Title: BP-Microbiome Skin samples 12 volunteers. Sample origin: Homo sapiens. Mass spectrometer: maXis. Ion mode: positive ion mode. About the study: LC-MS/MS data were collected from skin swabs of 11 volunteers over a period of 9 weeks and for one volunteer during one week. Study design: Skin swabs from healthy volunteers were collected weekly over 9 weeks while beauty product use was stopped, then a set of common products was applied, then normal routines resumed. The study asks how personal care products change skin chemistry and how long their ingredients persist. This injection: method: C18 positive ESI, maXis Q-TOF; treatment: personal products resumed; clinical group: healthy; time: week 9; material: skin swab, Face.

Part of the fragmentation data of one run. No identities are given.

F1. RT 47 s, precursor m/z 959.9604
132.0497   2622; 232.8102   366; 283.1342   2317; 302.0171   3416; 478.1688   1708; 519.1786   2805; 522.0089   2988; 588.6649   1586; 634.9810   2134; 749.2604   3840; 757.4886   1036; 760.0568   2744; 791.7399   2012; 804.7308   1097; 805.3343   2134; 812.4241   1647; 817.4692   1830; 830.4566   2439; 840.6159   2378; 881.7762   1769; 888.9156   1097; 922.8812   2317; 942.4418   366; 943.8704   1158; 957.9906   2866; 959.9675   10000

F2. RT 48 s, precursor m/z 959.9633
320.1031   3030; 341.9532   3408; 500.2664   1515; 546.7490   3408; 553.7810   2727; 564.7677   4243; 620.8837   2803; 683.9967   3789; 697.8436   3635; 727.2131   2046; 743.3790   4092; 764.8875   5229; 776.7426   2122; 785.9278   3865; 796.0922   4092; 798.8710   3711; 820.8204   833; 825.8915   2651; 839.7805   2576; 865.8573   2727; 893.7289   3181; 897.0125   1818; 921.8671   2349; 922.9901   2803; 940.5449   2651; 943.9438   1212; 958.0375   2803; 959.9658   10000

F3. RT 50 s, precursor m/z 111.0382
79.0189   4648; 87.0042   5703; 88.0214   6929; 90.9474   5000; 97.0232   5527; 99.0093   10000

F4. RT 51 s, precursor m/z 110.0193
87.0042   4478; 90.3399   3433; 96.0077   5073; 97.6508   448; 98.5117   10000; 99.5974   2389

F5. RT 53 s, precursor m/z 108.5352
90.9531   4771; 97.5133   10000; 97.7550   2477; 98.5142   8257; 98.6789   1926; 98.8785   917; 99.2782   1560

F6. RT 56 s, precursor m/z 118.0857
80.9443   1512; 118.0860   10000

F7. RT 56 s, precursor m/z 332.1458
125.0539   4297; 149.0594   10000; 155.0337   3281; 165.0978   3125; 197.2055   5078; 203.0265   3906; 209.0846   469; 222.9969   6406; 250.9362   3594; 253.7436   2031; 288.9400   3672; 295.0511   2109; 313.2222   3906; 315.1234   3047; 317.1750   2578

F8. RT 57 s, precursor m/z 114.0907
84.9562   3352; 96.0855   2554; 114.0886   10000

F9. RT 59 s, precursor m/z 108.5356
86.0039   3508; 90.9474   4714; 97.5133   5923; 98.5087   10000; 98.6552   1150; 105.0138   4426; 106.5165   3164

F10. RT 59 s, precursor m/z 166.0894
84.9580   10000; 120.0825   6562; 131.0714   7500; 143.9999   7031; 149.9718   6094; 166.0882   6875

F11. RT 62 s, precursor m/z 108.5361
87.0023   5962; 94.9819   2632; 97.5133   6050; 98.5120   10000

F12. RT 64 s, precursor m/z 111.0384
87.0015   10000; 88.0270   7144; 99.0130   6069; 99.9190   625; 106.0308   5444

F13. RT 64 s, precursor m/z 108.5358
87.0041   4724; 89.5047   6060; 90.1888   866; 97.5138   5356; 98.5111   10000; 103.0007   472

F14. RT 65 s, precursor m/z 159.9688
88.9320   2769; 97.0682   2712; 97.9659   3389; 100.0741   3503; 100.9291   7061; 113.9621   3220; 114.0540   3447; 126.0430   3616; 131.9742   5195; 139.0081   3784; 141.9604   2147; 143.9999   2429; 151.9944   3560; 159.9676   10000

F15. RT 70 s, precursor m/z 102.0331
79.0171   5713; 88.0241   10000; 90.5219   4500; 99.5278   5571

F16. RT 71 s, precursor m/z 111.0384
88.0251   5430; 88.0848   926; 90.9303   617; 92.0732   1420; 96.0096   2222; 97.0232   3147; 99.0119   10000; 99.9946   2284; 100.0323   2654

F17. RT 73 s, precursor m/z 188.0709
102.0545   2722; 116.9918   3228; 119.0326   3101; 132.8892   2532; 142.0669   2216; 142.9426   3545; 143.0757   3860; 145.0921   3164; 146.0619   5190; 147.0598   5508; 151.0743   4241; 163.0048   3735; 170.0644   2913; 170.1137   3608; 170.1966   1013; 173.0849   2468; 188.0727   10000

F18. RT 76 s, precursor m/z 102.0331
79.0171   10000; 88.0177   9585

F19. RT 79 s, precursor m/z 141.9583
83.0233   10000; 97.0663   3813; 99.0842   6104; 111.0382   5762; 113.1006   2542; 117.9615   5083; 124.9473   2795; 125.0029   5083; 126.9037   2373

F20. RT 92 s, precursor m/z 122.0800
79.0136   5771; 84.9581   6909; 86.9930   3813; 88.0195   5981; 91.0252   6494; 91.9321   2166; 92.0503   1959; 97.0271   5771; 101.1149   1753; 102.0305   5156; 111.0373   10000; 122.0807   6597

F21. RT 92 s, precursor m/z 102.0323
84.9562   3691; 88.0220   8589; 90.3909   2013; 90.5270   5234; 97.0278   10000; 99.5310   5640

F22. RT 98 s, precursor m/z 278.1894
101.0668   5684; 158.1731   454; 204.1015   5454; 215.1295   2197; 219.1191   3865; 242.9146   3105; 245.1038   1818; 278.1869   10000

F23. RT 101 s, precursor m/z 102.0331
78.2345   1947; 79.0245   6108; 81.5195   4956; 88.0205   3894; 90.5271   3894; 97.0291   5132; 99.5300   10000

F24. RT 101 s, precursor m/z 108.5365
86.5079   4639; 87.0017   6748; 89.5029   4036; 98.5112   10000

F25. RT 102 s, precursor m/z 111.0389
79.0144   4214; 87.0051   3708; 88.0190   4045; 96.0066   4214; 97.0282   3540; 99.0122   10000; 100.0323   2642; 101.8940   3484; 108.0205   3708; 111.0413   2810

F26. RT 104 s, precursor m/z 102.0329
79.0198   5767; 85.0277   5493; 88.0214   10000; 97.0276   6216

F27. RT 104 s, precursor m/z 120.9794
79.0171   4956; 82.9055   5728; 88.0270   3418; 91.0517   4956; 97.0271   10000; 99.9528   1196; 102.9714   3760; 111.0382   5728

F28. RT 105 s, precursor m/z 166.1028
84.9581   6833; 104.0565   7000; 109.0634   10000; 115.0263   9833; 124.0933   8000; 148.9706   8833; 149.9476   6333; 151.0963   8833; 153.9738   7667

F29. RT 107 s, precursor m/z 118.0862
113.9607   1493; 118.0863   10000

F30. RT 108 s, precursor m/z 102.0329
88.0244   10000; 90.9816   2323; 97.0272   4968; 102.0366   4387

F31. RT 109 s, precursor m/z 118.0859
101.4691   1881; 118.0865   10000

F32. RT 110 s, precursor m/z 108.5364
87.0024   3372; 87.0191   6968; 96.0077   10000; 98.0107   8428; 98.8852   7192

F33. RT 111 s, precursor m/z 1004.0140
108.9658   2418; 236.9199   2336; 289.1195   2295; 359.1209   1721; 466.0186   1516; 489.0758   574; 534.7666   1229; 576.8259   1516; 651.1421   2008; 672.9774   1721; 710.0109   1066; 741.8671   1926; 763.4033   533; 775.9057   1803; 803.8734   2747; 823.0084   1025; 843.1823   984; 856.4937   2050; 858.1177   1558; 871.9980   1353; 882.6791   1639; 909.1330   1229; 934.7615   1107; 939.8373   1107; 943.9892   10000; 944.9573   533; 956.9666   820; 999.8065   1066

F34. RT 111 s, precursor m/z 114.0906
85.9154   1741; 97.0604   1830; 114.0930   10000

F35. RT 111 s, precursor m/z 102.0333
79.0118   6421; 88.0212   10000; 97.0286   7788

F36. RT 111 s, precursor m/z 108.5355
86.0076   4658; 86.9875   4746; 97.5162   7202; 97.6017   1864; 98.5125   10000

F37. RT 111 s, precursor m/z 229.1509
86.0979   3699; 116.0737   3904; 116.9467   1986; 149.0652   3562; 167.0912   2876; 193.1234   4109; 211.9258   3289; 213.1691   1576; 213.2707   1165; 229.1535   10000

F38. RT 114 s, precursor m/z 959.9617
220.0326   4075; 227.0947   5649; 229.0942   3057; 295.0343   5000; 412.9454   2222; 493.0846   4167; 505.1824   2500; 545.9680   3425; 549.4433   2686; 562.9641   4814; 591.1367   5278; 595.9798   3889; 605.0896   2500; 629.0385   3057; 660.1006   5278; 669.3569   3425; 707.5234   6113; 755.1702   2314; 799.3482   4167; 810.6795   2778; 814.9358   2593; 828.3550   2593; 840.4368   4722; 846.8980   2500; 883.3053   2686; 941.0809   2130; 957.9769   5371; 959.9666   10000

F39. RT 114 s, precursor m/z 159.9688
97.0644   4456; 113.9627   3818; 115.9749   2000; 141.0913   7363; 141.9572   6001; 142.0978   6636; 142.9594   4727; 159.9670   10000

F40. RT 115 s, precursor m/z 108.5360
98.5112   10000; 98.5250   5464

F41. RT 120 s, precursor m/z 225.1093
109.0613   4919; 119.9954   476; 127.1091   4126; 141.9628   10000; 159.9699   3967; 160.9632   2698; 164.1542   4207; 177.9804   4841; 183.0370   5713; 192.0392   4443; 208.1488   4365; 225.1088   9521

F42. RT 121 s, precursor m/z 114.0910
94.3707   3884; 114.0941   10000

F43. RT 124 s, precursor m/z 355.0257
105.0342   5073; 117.0929   4565; 129.0604   3115; 139.9819   4348; 167.9736   2463; 177.0514   3767; 178.9424   4058; 197.0716   3333; 211.0294   1957; 227.1724   2391; 234.1921   3767; 244.0593   4709; 257.1529   3479; 277.0556   435; 282.8029   3188; 285.0673   3550; 285.1008   2610; 287.0308   2971; 288.0893   2537; 309.1440   3333; 309.2174   4927; 311.0378   10000; 315.1745   2463; 320.8216   2463; 336.1875   2391; 338.3488   4131

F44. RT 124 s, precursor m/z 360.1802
105.0336   2900; 121.0363   4260; 142.0978   4082; 151.0987   2664; 158.0782   3254; 163.0731   10000; 163.1013   4143; 164.0790   2485; 167.0705   3196; 171.1056   2485; 183.0638   2603; 188.0680   3137; 200.0943   3313; 201.1276   2900; 202.0534   3669; 202.1156   3608; 211.0381   2485; 237.0421   2959; 248.1635   4202; 288.9436   2426; 307.1967   2781; 319.2106   1716; 325.1014   2485; 331.2342   2307; 342.1293   3372; 344.1841   1775; 349.2206   3018; 358.1758   5205

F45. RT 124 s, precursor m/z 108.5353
87.0023   5811; 90.9493   3162; 97.5142   9482; 98.5098   10000

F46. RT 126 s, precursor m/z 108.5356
96.0057   3557; 97.0056   2888; 97.5134   4028; 98.5118   10000

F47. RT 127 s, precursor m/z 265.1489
120.0812   9414; 121.0867   6943; 128.9317   706; 159.1122   5884; 161.1246   7764; 171.0770   7295; 174.8996   10000; 211.1104   3059; 218.1258   8823; 219.0575   5293; 225.1158   3882; 229.0280   7178; 229.1062   5767; 230.1153   6353; 237.0942   3999; 237.9644   4707; 245.8858   6587; 246.2351   3765; 248.1792   4707; 248.9878   3647; 249.0192   6235; 255.1326   6118; 259.8825   2471

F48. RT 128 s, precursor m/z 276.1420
84.0571   3254; 101.0209   5479; 116.0377   10000; 125.0584   3096; 127.0358   3967; 130.0650   4761; 135.0845   3650; 137.0602   4207; 147.1129   2937; 162.0387   8887; 195.1035   3174; 203.0946   5317; 204.0476   3491; 205.1053   4919; 223.1366   2460; 230.1393   1825; 233.1407   3809; 247.0717   3333; 257.2453   3809; 259.1203   3174; 259.2483   3650; 260.1293   4761; 261.1659   5000; 276.1388   5557

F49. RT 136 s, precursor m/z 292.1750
102.0506   3469; 107.0650   3525; 111.0425   3469; 112.0776   3525; 114.0583   3699; 120.0782   3179; 123.0414   2428; 132.0668   5146; 137.1185   2369; 141.0453   2196; 146.0804   2428; 149.0968   2891; 160.0600   8267; 161.0656   8208; 167.0860   3237; 178.0699   10000; 179.0789   4045; 188.1227   3643; 194.9121   3816; 200.9699   2773; 202.1044   3123; 209.1251   2023; 228.1204   2312; 239.1379   3005; 246.1665   2544; 276.1796   2485; 284.1385   3469; 292.1754   7861

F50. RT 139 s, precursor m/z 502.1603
99.0407   2658; 133.0452   1814; 137.0630   2025; 169.0498   1814; 176.1374   1730; 181.0575   2152; 183.0961   1771; 198.1000   1941; 223.0921   2658; 239.1250   2827; 263.1068   2321; 273.1124   2193; 282.1281   3923; 285.0607   2742; 325.0370   2404; 325.1661   2489; 333.1329   2110; 345.2177   1771; 363.0911   2067; 370.9860   2152; 379.0858   2532; 417.1086   1771; 443.1204   2025; 467.2682   1730; 471.1091   3460; 475.8933   2110; 499.2617   1856; 502.1574   10000

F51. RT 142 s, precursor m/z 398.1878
140.0647   2705; 167.0705   10000; 170.9054   3706; 184.0736   2471; 209.0789   3176; 236.2133   3706; 237.7496   3940; 238.1360   2471; 239.0602   2883; 265.9097   4119; 271.0955   3000; 278.0557   2705; 297.1754   2529; 301.1041   3472; 318.1813   3765; 320.1631   3059; 325.1684   2354; 343.1337   2588; 345.1288   7471; 351.1152   3176; 352.1795   2354; 352.2298   3059; 355.2358   2942; 363.1377   4646; 363.1779   3293; 382.2155   2529; 385.2295   2825; 398.1909   7998
